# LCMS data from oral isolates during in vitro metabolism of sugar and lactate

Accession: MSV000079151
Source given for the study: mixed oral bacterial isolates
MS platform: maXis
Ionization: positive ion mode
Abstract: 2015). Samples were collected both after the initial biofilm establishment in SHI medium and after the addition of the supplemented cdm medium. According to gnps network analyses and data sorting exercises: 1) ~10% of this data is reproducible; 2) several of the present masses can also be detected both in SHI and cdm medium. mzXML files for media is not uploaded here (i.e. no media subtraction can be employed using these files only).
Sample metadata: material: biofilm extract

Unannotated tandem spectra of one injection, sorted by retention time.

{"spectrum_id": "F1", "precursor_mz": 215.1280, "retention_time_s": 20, "mz_values": [104.010, 106.952, 108.040, 108.063, 109.030, 109.958, 114.094, 120.025, 120.043, 125.070, 126.875, 139.050, 149.010, 154.031, 155.081, 156.011, 162.992, 164.996, 168.978, 170.016, 170.966, 173.108, 174.115, 177.007, 181.080, 185.068, 187.127, 189.043, 192.975, 196.033, 196.994, 198.095, 199.010, 199.067, 205.047, 215.128], "intensity_values": [114, 88, 88, 104, 96, 128, 138, 101, 108, 142, 97, 121, 189, 88, 114, 150, 90, 93, 84, 84, 150, 152, 88, 173, 84, 97, 101, 107, 101, 118, 96, 88, 97, 87, 99, 999]}

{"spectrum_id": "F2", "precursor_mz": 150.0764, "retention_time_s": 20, "mz_values": [98.975, 102.052, 106.012, 108.041, 109.051, 110.034, 113.939, 114.964, 119.037, 120.024, 120.078, 123.068, 124.081, 127.050, 128.044, 129.015, 130.054, 130.999, 132.077, 133.031, 133.052, 134.050, 134.097, 135.030, 135.102, 135.159, 136.078, 136.109, 136.991, 138.957, 140.000, 142.022, 147.854, 148.045, 148.062, 150.077], "intensity_values": [187, 178, 144, 374, 380, 303, 141, 141, 172, 147, 159, 261, 199, 218, 150, 169, 208, 135, 181, 184, 178, 138, 503, 181, 313, 123, 123, 454, 184, 181, 181, 175, 190, 166, 123, 999]}

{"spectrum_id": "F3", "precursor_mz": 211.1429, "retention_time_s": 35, "mz_values": [109.036, 110.058, 112.991, 114.055, 114.091, 123.114, 132.965, 136.932, 138.127, 144.949, 147.089, 148.971, 153.065, 154.069, 155.079, 155.158, 158.922, 165.008, 167.027, 175.013, 177.002, 177.932, 179.050, 181.058, 181.096, 183.142, 183.172, 186.931, 188.956, 189.933, 192.062, 195.077, 195.958, 204.020, 209.054, 211.143], "intensity_values": [60, 63, 79, 116, 77, 60, 64, 65, 130, 67, 57, 63, 76, 94, 65, 66, 63, 63, 63, 64, 71, 60, 57, 90, 63, 121, 80, 75, 60, 94, 62, 108, 62, 66, 64, 999]}

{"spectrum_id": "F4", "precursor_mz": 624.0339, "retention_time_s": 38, "mz_values": [248.976, 289.939, 291.940, 292.920, 311.954, 331.952, 332.942, 373.962, 393.970, 413.982, 415.967, 455.983, 457.979, 475.991, 477.989, 540.006, 558.011, 622.029, 624.039], "intensity_values": [33, 51, 34, 42, 32, 63, 38, 33, 84, 30, 37, 46, 79, 50, 113, 100, 44, 999, 37]}

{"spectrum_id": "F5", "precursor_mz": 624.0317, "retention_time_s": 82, "mz_values": [186.962, 204.976, 212.918, 268.923, 269.937, 289.940, 290.931, 331.950, 351.959, 353.961, 393.970, 411.976, 413.976, 415.966, 455.987, 475.990, 477.005, 477.991, 540.007, 541.019, 558.021, 622.029, 624.035], "intensity_values": [34, 31, 37, 36, 32, 63, 31, 55, 59, 43, 50, 35, 67, 34, 33, 93, 30, 107, 153, 40, 42, 999, 48]}

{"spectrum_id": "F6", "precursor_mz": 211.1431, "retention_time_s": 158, "mz_values": [98.060, 110.058, 114.092, 121.106, 126.083, 126.969, 127.058, 127.087, 128.089, 129.956, 133.086, 133.971, 136.928, 137.067, 138.123, 143.962, 149.010, 152.954, 153.090, 154.066, 155.152, 159.883, 163.976, 168.986, 173.114, 178.053, 178.093, 183.141, 183.158, 184.152, 188.113, 193.000, 194.942, 196.005, 209.083, 211.141], "intensity_values": [106, 100, 109, 100, 95, 145, 124, 82, 91, 111, 88, 86, 90, 81, 282, 111, 113, 82, 131, 178, 179, 100, 213, 111, 86, 118, 104, 95, 149, 126, 133, 90, 124, 91, 118, 999]}

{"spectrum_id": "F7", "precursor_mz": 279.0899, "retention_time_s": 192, "mz_values": [92.046, 95.060, 108.042, 115.035, 136.074, 148.990, 149.017, 156.012, 160.032, 162.027, 178.043, 187.146, 190.040, 199.042, 204.045, 204.080, 213.095, 214.110, 217.078, 219.074, 219.109, 224.912, 225.147, 231.053, 232.063, 234.048, 234.145, 237.969, 240.922, 260.199, 261.117, 263.016, 264.071, 270.899, 277.051, 279.091], "intensity_values": [89, 130, 192, 130, 96, 123, 90, 297, 96, 92, 92, 100, 85, 96, 425, 101, 101, 96, 87, 92, 85, 109, 103, 87, 85, 83, 168, 118, 90, 83, 83, 116, 92, 107, 78, 999]}

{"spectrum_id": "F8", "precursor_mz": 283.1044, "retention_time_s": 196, "mz_values": [123.081, 124.084, 134.992, 149.097, 156.143, 164.985, 167.017, 187.040, 189.892, 191.187, 193.152, 195.110, 195.944, 197.095, 198.132, 200.042, 212.002, 237.081, 240.851, 245.227, 247.067, 248.003, 264.084, 265.086, 267.266, 281.086, 281.173, 283.107], "intensity_values": [99, 100, 75, 87, 68, 104, 118, 112, 130, 100, 83, 83, 89, 95, 81, 104, 110, 75, 62, 99, 62, 60, 60, 89, 60, 166, 91, 999]}

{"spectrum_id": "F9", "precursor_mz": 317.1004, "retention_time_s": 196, "mz_values": [58.902, 119.085, 135.115, 152.046, 154.967, 172.070, 187.015, 188.050, 192.787, 200.070, 225.079, 243.019, 245.944, 247.233, 250.017, 253.018, 253.081, 253.996, 260.119, 261.127, 265.251, 271.093, 272.065, 273.033, 275.037, 281.047, 281.117, 282.097, 289.107, 298.850, 299.091, 300.092, 301.070, 307.120, 315.174, 317.098], "intensity_values": [121, 82, 94, 96, 82, 82, 75, 87, 112, 98, 101, 73, 79, 89, 79, 100, 77, 79, 103, 91, 91, 173, 96, 73, 75, 122, 103, 77, 150, 101, 206, 98, 87, 156, 87, 999]}

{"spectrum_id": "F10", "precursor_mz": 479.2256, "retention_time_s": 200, "mz_values": [144.089, 169.131, 197.090, 197.122, 217.080, 219.070, 219.106, 235.074, 235.989, 243.205, 261.120, 267.178, 281.077, 281.107, 282.876, 283.105, 284.107, 285.181, 289.101, 293.043, 299.091, 301.117, 303.175, 314.124, 317.102, 338.108, 339.205, 343.153, 358.993, 431.012, 435.066, 437.125, 451.105, 463.249, 467.215, 477.185], "intensity_values": [47, 55, 60, 101, 48, 141, 59, 68, 45, 71, 52, 49, 95, 49, 47, 999, 162, 54, 84, 52, 52, 63, 49, 53, 195, 74, 53, 50, 57, 67, 58, 50, 58, 67, 50, 58]}

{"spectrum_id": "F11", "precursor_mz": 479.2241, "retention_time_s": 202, "mz_values": [197.090, 197.125, 201.061, 219.065, 222.106, 223.064, 232.930, 245.103, 256.117, 263.103, 265.057, 280.102, 282.037, 283.105, 284.105, 285.113, 289.117, 301.069, 301.117, 302.117, 303.123, 303.187, 303.702, 305.092, 317.100, 321.086, 323.037, 326.016, 335.094, 360.068, 389.166, 432.218, 449.158, 462.205, 463.078, 479.228], "intensity_values": [98, 72, 72, 63, 62, 79, 59, 64, 59, 72, 64, 62, 62, 999, 108, 79, 62, 68, 63, 54, 63, 54, 58, 63, 134, 72, 77, 54, 57, 57, 61, 56, 81, 64, 68, 67]}

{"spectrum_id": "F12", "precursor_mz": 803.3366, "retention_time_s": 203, "mz_values": [249.018, 261.123, 280.108, 283.104, 284.106, 299.064, 305.085, 335.055, 335.098, 345.090, 347.104, 351.008, 362.963, 363.084, 363.175, 364.089, 382.120, 389.947, 398.076, 411.151, 451.967, 495.187, 523.084, 541.152, 543.220, 544.232, 551.887, 557.121, 559.187, 605.187, 605.286, 606.222, 607.209, 611.169, 665.589, 760.832], "intensity_values": [86, 82, 121, 999, 401, 86, 93, 90, 210, 101, 112, 165, 106, 172, 99, 157, 82, 82, 97, 106, 82, 126, 84, 99, 91, 101, 90, 106, 82, 82, 84, 121, 91, 91, 99, 91]}

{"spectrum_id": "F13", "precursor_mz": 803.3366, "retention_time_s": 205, "mz_values": [84.914, 137.079, 250.891, 280.098, 283.103, 284.105, 301.116, 317.081, 333.057, 335.094, 342.240, 343.061, 345.075, 351.025, 355.064, 363.086, 411.139, 417.199, 430.764, 448.108, 469.077, 476.096, 491.002, 497.011, 508.968, 542.216, 543.147, 544.027, 559.013, 560.208, 587.088, 605.181, 609.038, 609.190, 659.116, 689.896], "intensity_values": [108, 103, 121, 187, 999, 207, 97, 136, 101, 125, 95, 114, 105, 114, 121, 217, 118, 116, 116, 114, 114, 131, 90, 93, 99, 161, 93, 99, 95, 108, 134, 155, 90, 118, 105, 110]}

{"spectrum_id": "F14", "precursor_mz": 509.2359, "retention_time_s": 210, "mz_values": [158.960, 199.026, 215.181, 227.140, 240.004, 248.940, 249.075, 251.078, 261.078, 268.998, 271.003, 274.889, 280.024, 281.101, 283.105, 283.144, 284.106, 285.171, 285.204, 286.068, 302.067, 313.069, 318.043, 331.093, 337.271, 347.042, 347.108, 349.130, 352.962, 357.184, 363.080, 378.085, 436.162, 463.090, 481.285, 483.219], "intensity_values": [61, 76, 63, 94, 99, 81, 102, 401, 88, 88, 78, 60, 72, 84, 999, 99, 126, 81, 61, 61, 78, 153, 93, 100, 82, 70, 64, 66, 72, 64, 82, 90, 84, 94, 73, 76]}

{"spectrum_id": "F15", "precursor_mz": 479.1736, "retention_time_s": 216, "mz_values": [151.007, 167.017, 195.041, 201.104, 223.091, 235.099, 246.122, 249.015, 249.125, 250.923, 251.013, 251.083, 251.128, 252.085, 253.076, 253.110, 253.902, 259.017, 259.110, 269.093, 277.039, 281.104, 283.020, 307.117, 310.884, 323.127, 331.061, 332.227, 363.225, 364.120, 366.000, 371.045, 386.958, 459.863, 476.331, 477.021], "intensity_values": [70, 55, 58, 63, 79, 71, 80, 67, 70, 71, 63, 999, 76, 182, 58, 78, 60, 67, 64, 72, 123, 62, 60, 60, 56, 54, 75, 68, 83, 70, 72, 71, 64, 64, 84, 62]}

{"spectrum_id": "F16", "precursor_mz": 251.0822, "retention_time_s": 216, "mz_values": [106.072, 108.042, 119.048, 121.037, 128.964, 134.972, 135.078, 135.094, 135.113, 147.976, 150.053, 151.043, 166.055, 170.997, 175.156, 176.041, 176.978, 180.994, 185.126, 192.062, 193.985, 201.076, 204.066, 208.107, 209.173, 217.049, 221.062, 230.926, 232.033, 232.994, 233.040, 235.138, 245.072, 247.034, 249.185, 251.081], "intensity_values": [153, 114, 128, 110, 119, 78, 119, 165, 123, 85, 203, 98, 107, 158, 181, 165, 107, 94, 112, 91, 121, 133, 82, 149, 149, 103, 126, 75, 135, 135, 121, 174, 114, 80, 119, 999]}

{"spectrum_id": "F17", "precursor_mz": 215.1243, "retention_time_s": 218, "mz_values": [95.090, 97.062, 103.057, 111.082, 121.100, 126.021, 130.156, 137.037, 139.093, 140.998, 146.045, 152.974, 158.064, 164.043, 167.061, 167.079, 168.989, 172.078, 173.023, 173.049, 174.055, 176.043, 181.088, 186.234, 191.017, 194.930, 194.977, 195.119, 195.908, 198.944, 199.141, 200.104, 212.956, 212.982, 213.020, 215.126], "intensity_values": [99, 119, 176, 108, 77, 117, 99, 110, 95, 123, 157, 170, 97, 112, 90, 115, 150, 141, 132, 101, 148, 108, 112, 97, 97, 130, 99, 93, 99, 62, 168, 108, 86, 104, 88, 999]}

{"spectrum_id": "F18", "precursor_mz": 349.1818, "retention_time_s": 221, "mz_values": [126.094, 135.117, 145.095, 145.997, 146.061, 171.994, 181.136, 183.038, 185.152, 189.997, 191.088, 196.083, 197.037, 203.082, 214.883, 228.074, 248.072, 248.134, 249.093, 253.078, 273.078, 274.088, 277.088, 279.891, 285.057, 291.083, 303.067, 310.978, 313.050, 315.065, 321.018, 321.071, 331.083, 346.875, 347.118, 349.185], "intensity_values": [132, 135, 144, 116, 108, 125, 123, 125, 159, 116, 140, 147, 118, 205, 118, 156, 125, 118, 147, 159, 135, 132, 156, 132, 111, 116, 195, 113, 113, 116, 120, 142, 118, 130, 140, 999]}

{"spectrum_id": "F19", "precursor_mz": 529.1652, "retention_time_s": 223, "mz_values": [156.011, 223.118, 226.025, 233.076, 244.062, 248.166, 251.096, 253.097, 253.138, 254.012, 261.018, 269.092, 279.090, 301.073, 301.112, 302.077, 303.065, 303.227, 303.854, 304.079, 318.742, 323.062, 353.239, 359.024, 370.222, 371.071, 391.035, 420.014, 427.511, 437.051, 445.906, 453.007, 459.244, 474.107, 513.373, 527.130], "intensity_values": [92, 164, 140, 82, 123, 121, 94, 118, 109, 123, 152, 121, 104, 999, 142, 140, 145, 140, 82, 118, 157, 89, 97, 109, 104, 80, 109, 135, 138, 125, 87, 94, 84, 92, 111, 125]}

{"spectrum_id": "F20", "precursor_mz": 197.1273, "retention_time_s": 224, "mz_values": [98.074, 98.992, 107.063, 108.043, 112.109, 113.939, 124.111, 131.949, 134.944, 137.925, 141.135, 150.097, 152.034, 152.979, 153.063, 154.053, 154.076, 156.013, 157.010, 163.064, 165.078, 168.062, 169.130, 170.047, 174.987, 176.926, 176.975, 177.009, 177.037, 180.046, 186.038, 188.118, 193.108, 195.042, 195.099, 197.126], "intensity_values": [112, 119, 169, 215, 125, 108, 136, 110, 119, 112, 125, 114, 114, 132, 121, 160, 112, 224, 182, 143, 127, 112, 116, 158, 134, 114, 114, 123, 307, 274, 676, 119, 112, 999, 119, 670]}

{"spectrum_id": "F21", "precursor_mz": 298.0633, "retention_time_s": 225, "mz_values": [93.057, 108.041, 109.101, 124.086, 143.107, 146.065, 146.113, 163.064, 180.041, 186.032, 198.055, 200.026, 204.042, 206.042, 208.011, 211.092, 213.119, 214.117, 215.128, 216.060, 226.024, 227.136, 230.063, 231.062, 231.996, 239.087, 244.056, 250.000, 266.098, 269.138, 279.092, 280.094, 285.062, 289.092, 298.065], "intensity_values": [158, 223, 153, 153, 109, 242, 114, 114, 242, 120, 338, 114, 163, 110, 115, 117, 193, 134, 178, 145, 298, 104, 105, 110, 132, 124, 115, 213, 107, 109, 399, 122, 147, 101, 999]}

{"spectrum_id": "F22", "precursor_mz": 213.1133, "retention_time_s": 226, "mz_values": [81.118, 94.060, 112.991, 121.043, 124.078, 132.084, 134.059, 149.083, 152.069, 153.112, 154.090, 155.077, 157.076, 165.035, 166.084, 167.056, 168.054, 168.989, 171.081, 177.058, 177.940, 178.928, 181.045, 182.026, 183.149, 184.086, 193.006, 193.934, 194.948, 196.088, 196.123, 198.088, 202.010, 211.106, 211.147, 213.114], "intensity_values": [149, 94, 138, 98, 116, 116, 226, 118, 87, 87, 98, 151, 85, 136, 100, 92, 122, 140, 90, 130, 151, 87, 85, 120, 92, 118, 94, 112, 100, 260, 153, 203, 87, 100, 572, 999]}

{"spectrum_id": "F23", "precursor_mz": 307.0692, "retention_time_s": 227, "mz_values": [96.068, 108.046, 109.045, 122.073, 156.009, 157.010, 160.201, 180.045, 182.012, 186.033, 189.016, 198.054, 209.112, 213.014, 213.113, 214.120, 215.135, 216.007, 216.064, 226.004, 227.051, 228.010, 279.092, 280.108, 285.047, 286.065, 288.082, 290.022, 297.782, 298.063, 298.191, 299.064, 299.160, 300.068, 305.157, 307.067], "intensity_values": [162, 287, 140, 147, 478, 186, 162, 142, 135, 145, 137, 208, 137, 135, 309, 154, 164, 157, 206, 140, 152, 240, 316, 135, 137, 171, 142, 137, 145, 999, 157, 382, 159, 145, 142, 933]}

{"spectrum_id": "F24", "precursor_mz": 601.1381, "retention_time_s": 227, "mz_values": [204.046, 205.039, 210.019, 213.112, 214.147, 265.099, 277.105, 279.091, 280.104, 287.084, 303.082, 306.925, 307.141, 309.097, 318.051, 319.044, 320.044, 323.054, 323.110, 335.054, 338.060, 339.081, 341.067, 353.075, 371.088, 414.110, 428.157, 444.144, 450.152, 459.116, 460.135, 462.183, 463.139, 464.143, 599.146, 601.136], "intensity_values": [85, 71, 71, 198, 77, 67, 138, 83, 77, 80, 79, 98, 84, 75, 75, 174, 105, 739, 71, 79, 83, 88, 360, 72, 103, 67, 87, 124, 80, 67, 69, 90, 136, 69, 392, 999]}

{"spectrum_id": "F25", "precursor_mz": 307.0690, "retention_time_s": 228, "mz_values": [89.870, 108.044, 122.071, 132.055, 146.006, 154.973, 156.013, 162.098, 181.010, 181.046, 182.020, 186.031, 187.035, 197.040, 198.055, 211.997, 213.115, 215.127, 216.028, 216.075, 226.048, 227.061, 237.026, 253.079, 278.016, 279.090, 285.057, 287.071, 289.094, 298.062, 298.110, 298.210, 299.063, 300.084, 305.161, 307.070], "intensity_values": [193, 454, 165, 159, 148, 159, 304, 173, 150, 150, 153, 255, 196, 153, 301, 148, 159, 176, 150, 148, 179, 170, 170, 165, 153, 275, 162, 159, 284, 999, 150, 250, 397, 167, 258, 942]}

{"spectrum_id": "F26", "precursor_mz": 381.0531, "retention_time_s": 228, "mz_values": [56.061, 108.046, 140.014, 165.991, 180.045, 198.058, 202.966, 210.024, 213.112, 214.131, 216.060, 226.050, 228.003, 237.044, 250.010, 278.029, 289.067, 303.045, 307.110, 317.043, 318.033, 335.014, 335.053, 336.056, 351.038, 353.059, 355.185, 363.044, 364.245, 365.088, 371.068, 371.115, 374.066, 379.031, 379.080, 381.052], "intensity_values": [79, 73, 183, 87, 81, 101, 101, 73, 112, 75, 84, 252, 73, 77, 111, 83, 96, 87, 89, 231, 116, 216, 111, 131, 103, 233, 75, 478, 87, 89, 999, 101, 87, 175, 96, 527]}

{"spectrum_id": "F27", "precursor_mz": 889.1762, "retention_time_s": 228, "mz_values": [213.112, 279.088, 280.093, 301.069, 302.074, 303.033, 304.037, 335.007, 336.008, 353.017, 390.106, 391.121, 392.112, 393.121, 394.115, 408.120, 409.129, 410.135, 424.121, 458.086, 472.083, 473.085, 474.097, 475.114, 491.103, 492.103, 520.033, 609.098, 611.094, 612.098, 613.093, 614.099, 615.088, 629.106, 630.108, 631.112], "intensity_values": [70, 155, 57, 213, 55, 86, 66, 53, 57, 69, 55, 155, 219, 53, 72, 161, 289, 72, 91, 118, 138, 134, 111, 61, 68, 55, 62, 114, 868, 442, 999, 152, 256, 386, 72, 61]}

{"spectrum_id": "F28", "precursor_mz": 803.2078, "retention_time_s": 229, "mz_values": [157.019, 174.016, 221.057, 239.072, 240.075, 279.088, 280.135, 283.055, 301.090, 317.034, 319.005, 323.056, 327.066, 336.050, 353.058, 354.167, 371.070, 371.145, 372.073, 389.073, 404.080, 456.136, 483.118, 499.137, 500.155, 522.481, 522.995, 525.120, 526.123, 528.117, 538.077, 544.131, 620.583, 654.187, 744.066, 771.156], "intensity_values": [81, 168, 193, 90, 78, 371, 85, 174, 97, 106, 90, 78, 85, 85, 249, 91, 160, 111, 97, 85, 84, 130, 109, 112, 79, 91, 82, 999, 297, 124, 84, 79, 96, 85, 81, 114]}

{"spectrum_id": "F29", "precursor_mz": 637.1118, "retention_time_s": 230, "mz_values": [124.089, 156.010, 204.045, 213.115, 214.114, 279.091, 281.081, 323.059, 327.098, 329.093, 332.158, 335.048, 358.034, 364.199, 371.065, 375.042, 377.034, 379.036, 399.062, 401.052, 417.144, 423.101, 463.134, 465.088, 478.081, 480.082, 482.111, 544.063, 595.120, 613.120, 618.154, 619.102, 620.109, 631.142, 635.111, 637.110], "intensity_values": [135, 215, 256, 712, 188, 999, 135, 148, 114, 116, 116, 209, 133, 173, 830, 118, 382, 127, 114, 156, 173, 114, 116, 118, 129, 112, 251, 201, 135, 199, 131, 285, 190, 173, 139, 642]}

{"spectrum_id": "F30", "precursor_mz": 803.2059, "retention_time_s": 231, "mz_values": [186.068, 210.042, 213.113, 213.932, 221.056, 239.066, 279.091, 280.095, 301.075, 301.108, 302.069, 321.093, 335.047, 336.053, 353.055, 370.118, 370.157, 371.068, 374.053, 456.144, 463.065, 474.133, 483.127, 499.141, 525.121, 526.121, 527.125, 540.163, 543.129, 544.163, 604.607, 624.099, 689.020, 711.106, 712.007, 766.057], "intensity_values": [122, 103, 126, 111, 222, 284, 299, 105, 111, 111, 107, 167, 152, 140, 175, 103, 111, 451, 111, 128, 140, 128, 111, 159, 999, 350, 286, 107, 198, 155, 148, 115, 113, 103, 109, 122]}

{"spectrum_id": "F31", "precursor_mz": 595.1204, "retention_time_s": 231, "mz_values": [150.028, 209.092, 223.088, 279.094, 279.117, 280.098, 281.097, 301.075, 302.058, 302.083, 317.046, 317.112, 318.047, 319.050, 392.169, 437.097, 466.099, 581.148, 592.124, 592.281], "intensity_values": [45, 39, 32, 71, 48, 31, 41, 38, 39, 35, 999, 32, 135, 162, 38, 41, 43, 32, 32, 36]}

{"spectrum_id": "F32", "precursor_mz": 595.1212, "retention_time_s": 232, "mz_values": [124.089, 186.028, 204.047, 269.086, 278.096, 279.103, 281.087, 286.778, 291.077, 293.044, 307.068, 310.044, 311.035, 312.024, 315.193, 316.129, 317.047, 318.049, 319.045, 320.064, 320.100, 337.013, 353.064, 417.091, 442.132, 461.040, 465.087, 469.793, 475.095, 500.084, 501.124, 505.669, 522.118, 525.266, 574.280, 581.116], "intensity_values": [42, 45, 50, 47, 71, 53, 52, 62, 47, 49, 63, 60, 41, 44, 79, 61, 999, 248, 167, 58, 44, 54, 53, 50, 45, 41, 63, 42, 56, 49, 41, 58, 40, 49, 71, 45]}

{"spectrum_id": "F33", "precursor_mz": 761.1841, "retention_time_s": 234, "mz_values": [156.015, 204.044, 279.092, 280.096, 301.070, 335.049, 336.044, 344.048, 353.059, 355.065, 370.092, 371.070, 372.074, 389.077, 408.058, 455.096, 466.378, 483.102, 484.098, 485.095, 485.135, 486.107, 501.112, 502.115, 538.083, 540.616, 595.117, 613.132, 614.135, 626.634, 631.145, 632.142, 633.147, 636.085, 741.097, 761.186], "intensity_values": [124, 124, 668, 203, 130, 162, 165, 140, 199, 120, 166, 999, 441, 225, 126, 126, 140, 512, 132, 183, 130, 191, 225, 142, 203, 158, 207, 713, 191, 122, 660, 268, 248, 120, 130, 183]}

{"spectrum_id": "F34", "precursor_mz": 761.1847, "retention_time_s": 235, "mz_values": [279.092, 281.086, 301.078, 317.041, 317.161, 323.060, 335.047, 341.072, 344.058, 351.074, 353.055, 369.029, 369.094, 371.068, 372.078, 394.175, 422.091, 428.984, 455.104, 465.088, 481.006, 483.101, 484.104, 485.095, 501.110, 503.111, 540.095, 541.097, 604.655, 613.128, 614.141, 631.140, 632.148, 633.134, 693.077, 761.187], "intensity_values": [153, 141, 92, 239, 128, 111, 277, 105, 162, 106, 380, 109, 98, 999, 130, 109, 98, 109, 165, 112, 112, 817, 262, 127, 489, 124, 93, 99, 122, 585, 191, 600, 191, 117, 102, 316]}

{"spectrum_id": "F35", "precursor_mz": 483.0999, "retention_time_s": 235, "mz_values": [108.044, 177.021, 181.058, 182.090, 190.048, 201.033, 202.109, 203.144, 204.043, 207.116, 231.985, 250.004, 254.000, 279.093, 281.150, 287.054, 287.078, 289.094, 296.932, 301.078, 312.112, 317.039, 333.051, 335.050, 336.051, 353.055, 354.067, 355.096, 371.071, 372.067, 372.115, 372.935, 373.054, 455.098, 465.245, 483.101], "intensity_values": [234, 97, 137, 110, 103, 108, 107, 99, 120, 105, 116, 97, 95, 247, 110, 105, 93, 146, 116, 108, 99, 234, 116, 346, 192, 253, 118, 101, 999, 322, 156, 114, 112, 99, 95, 485]}

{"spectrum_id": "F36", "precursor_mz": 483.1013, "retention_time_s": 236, "mz_values": [107.889, 121.988, 124.083, 168.047, 187.127, 195.027, 197.984, 199.059, 205.019, 232.021, 241.037, 261.125, 278.022, 279.091, 303.072, 308.020, 317.033, 330.132, 333.053, 335.045, 335.099, 354.070, 355.094, 361.016, 363.054, 371.071, 371.141, 372.074, 373.071, 381.048, 389.087, 420.043, 439.123, 455.105, 456.100, 483.098], "intensity_values": [105, 124, 98, 101, 141, 124, 107, 107, 188, 131, 126, 98, 130, 128, 98, 109, 227, 109, 163, 330, 107, 101, 192, 109, 109, 999, 143, 471, 154, 131, 197, 120, 107, 190, 176, 535]}

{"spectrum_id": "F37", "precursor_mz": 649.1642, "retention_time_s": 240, "mz_values": [241.038, 257.985, 279.092, 301.072, 317.037, 323.057, 333.054, 335.048, 336.043, 353.058, 354.054, 355.045, 370.161, 371.068, 371.158, 372.071, 373.066, 374.067, 375.062, 381.060, 387.068, 388.007, 389.083, 390.075, 391.071, 398.033, 455.107, 465.089, 481.101, 483.100, 484.104, 485.095, 501.110, 502.111, 502.260, 503.111], "intensity_values": [130, 57, 127, 192, 125, 65, 78, 351, 57, 176, 87, 74, 58, 758, 50, 167, 134, 80, 58, 75, 77, 76, 159, 53, 55, 53, 106, 95, 51, 999, 226, 134, 454, 94, 62, 112]}

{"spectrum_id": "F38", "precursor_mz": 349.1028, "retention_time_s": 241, "mz_values": [91.053, 103.055, 105.072, 109.047, 121.023, 121.063, 122.067, 130.027, 131.047, 139.033, 141.044, 142.051, 150.048, 155.042, 159.008, 159.969, 167.056, 168.054, 172.869, 173.052, 177.025, 179.021, 180.922, 186.043, 186.071, 195.048, 201.048, 204.055, 223.029, 233.012, 233.170, 257.063, 269.071, 295.072, 329.090, 347.331], "intensity_values": [111, 233, 344, 123, 350, 123, 167, 307, 123, 340, 135, 113, 143, 247, 103, 143, 151, 123, 109, 151, 559, 109, 139, 516, 123, 999, 285, 113, 125, 135, 123, 123, 241, 139, 109, 125]}

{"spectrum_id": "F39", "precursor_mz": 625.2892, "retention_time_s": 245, "mz_values": [125.994, 177.023, 186.035, 188.956, 224.030, 232.960, 239.065, 244.932, 267.035, 267.939, 269.037, 279.092, 280.124, 288.940, 292.914, 301.069, 301.101, 309.008, 312.959, 345.168, 349.234, 353.093, 353.953, 393.966, 394.017, 411.034, 413.061, 414.079, 415.153, 415.973, 433.164, 434.163, 447.170, 622.031, 622.165, 623.027], "intensity_values": [128, 113, 136, 124, 155, 126, 285, 117, 145, 157, 157, 115, 134, 113, 134, 289, 113, 117, 138, 191, 130, 119, 121, 124, 117, 113, 134, 124, 155, 130, 161, 218, 115, 999, 172, 316]}

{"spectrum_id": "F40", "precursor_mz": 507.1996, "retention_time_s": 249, "mz_values": [109.049, 131.006, 147.111, 149.017, 179.945, 195.033, 203.102, 225.118, 227.174, 229.039, 229.138, 230.087, 245.100, 251.068, 267.100, 282.876, 287.138, 290.930, 295.044, 296.011, 297.060, 299.135, 301.071, 304.138, 305.023, 307.064, 318.977, 319.081, 331.122, 334.019, 355.038, 359.035, 392.141, 435.465, 455.045, 467.030], "intensity_values": [94, 78, 88, 175, 76, 91, 83, 75, 83, 104, 94, 75, 75, 154, 78, 91, 89, 88, 83, 140, 300, 101, 999, 89, 89, 88, 80, 106, 97, 112, 89, 80, 83, 128, 112, 81]}
